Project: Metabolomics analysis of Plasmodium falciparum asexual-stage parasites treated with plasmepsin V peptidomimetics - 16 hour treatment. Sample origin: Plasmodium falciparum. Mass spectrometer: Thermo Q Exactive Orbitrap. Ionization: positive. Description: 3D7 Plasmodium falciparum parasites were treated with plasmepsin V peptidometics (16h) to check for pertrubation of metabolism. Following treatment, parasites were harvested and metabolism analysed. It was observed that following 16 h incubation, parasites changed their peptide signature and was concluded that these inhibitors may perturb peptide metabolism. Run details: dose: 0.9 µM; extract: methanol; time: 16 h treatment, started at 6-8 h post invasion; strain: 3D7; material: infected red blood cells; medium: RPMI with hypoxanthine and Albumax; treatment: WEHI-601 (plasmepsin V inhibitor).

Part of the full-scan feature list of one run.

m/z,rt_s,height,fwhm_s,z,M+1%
161.096,1656,2.0e5,76,-,-
430.887,1656,1.7e5,23,-,-
209.190,1656,1.2e5,13,-,-
486.866,1656,1.0e5,15,-,-
195.122,1656,8.7e4,16,-,-
221.117,1656,8.6e4,5,-,-
159.112,1656,8.6e4,5,-,-
705.836,1656,8.0e4,10,-,-
241.216,1656,4.3e4,7,-,-
632.847,1657,1.4e5,9,-,-
758.819,1657,7.9e4,8,-,-
428.890,1657,7.9e4,9,-,-
172.169,1657,7.8e4,11,-,-
123.055,1657,7.6e4,9,-,-
305.251,1657,7.4e4,10,-,-
237.184,1657,7.4e4,9,-,-
610.863,1657,6.9e4,11,-,-
831.809,1657,6.7e4,9,-,-
302.565,1657,6.7e4,7,-,-
413.790,1657,6.2e4,9,-,-
144.138,1657,6.0e4,7,-,-
674.835,1657,6.0e4,6,-,-
231.250,1657,5.9e4,11,-,-
214.100,1657,5.8e4,17,-,-
461.374,1657,3.7e4,8,-,-
214.090,1658,3.1e5,22,-,-
259.190,1658,1.1e5,4,-,-
227.194,1658,1.1e5,10,-,-
195.138,1658,1.0e5,11,-,-
212.935,1658,9.4e4,7,-,-
310.745,1658,7.3e4,5,-,-
209.153,1659,2.6e5,7,-,-
177.127,1659,2.0e5,41,-,-
324.216,1659,1.9e5,24,-,-
242.175,1659,1.5e5,22,-,-
194.154,1659,1.2e5,21,-,-
435.332,1659,1.1e5,9,-,-
663.847,1659,9.4e4,7,-,-
694.846,1659,9.1e4,6,-,-
240.159,1659,8.9e4,11,-,-
248.162,1659,8.2e4,12,-,-
156.102,1659,7.4e4,8,-,-
312.252,1659,3.7e4,11,-,-
167.034,1660,1.6e5,8,-,-
288.252,1660,1.1e5,12,-,-
352.304,1660,8.4e4,4,-,-
207.159,1660,4.3e4,4,-,-
179.106,1661,2.3e5,350,-,-
268.190,1661,2.0e5,294,-,-
290.186,1661,1.3e5,11,-,-
413.858,1661,1.0e5,7,-,-
215.164,1661,1.0e5,10,-,-
191.179,1661,1.0e5,20,-,-
225.148,1661,4.8e4,6,-,-
447.915,1662,1.6e5,14,-,-
171.112,1662,1.6e5,11,-,-
212.164,1662,1.2e5,16,-,-
412.795,1662,1.1e5,5,-,-
121.072,1662,1.1e5,9,-,-
210.148,1662,8.6e4,12,-,-
424.864,1662,6.7e4,14,-,-
537.872,1662,5.5e4,11,-,-
156.138,1662,5.3e4,8,-,-
185.153,1662,4.8e4,7,-,-
349.766,1663,2.3e5,20,-,-
316.285,1663,1.6e5,14,-,-
253.191,1663,1.2e5,7,-,-
330.007,1663,1.2e5,8,-,-
358.917,1663,1.2e5,9,-,-
247.226,1663,1.2e5,6,-,-
146.117,1663,1.1e5,15,-,-
173.165,1663,7.2e4,7,-,-
100.075,1663,3.6e4,14,-,-
211.169,1663,1.2e5,10,-,-
313.143,1663,1.2e5,19,-,-
399.250,1663,7.1e4,12,-,-
177.054,1664,2.5e5,18,-,-
111.117,1664,2.3e5,22,-,-
526.882,1664,2.2e5,30,-,-
526.373,1664,2.0e5,8,-,-
383.216,1664,1.8e5,37,-,-
294.206,1664,1.8e5,19,-,-
272.257,1664,1.4e5,7,-,-
287.221,1664,1.3e5,14,-,-
548.866,1664,1.3e5,4,-,-
171.149,1665,2.7e5,20,-,-
310.242,1665,2.5e5,11,-,-
129.127,1665,2.3e5,21,-,-
340.880,1665,2.3e5,20,-,-
191.164,1665,1.7e5,7,-,-
332.257,1665,1.6e5,7,-,-
224.164,1665,1.2e5,11,-,-
164.107,1665,9.8e4,9,-,-
218.183,1665,6.7e4,8,-,-
169.122,1665,5.8e4,10,-,-
142.122,1666,2.9e5,13,-,-
129.102,1666,2.0e5,5,-,-
632.847,1666,1.8e5,7,-,-
163.075,1666,1.8e5,10,-,-
397.283,1666,1.7e5,8,-,-
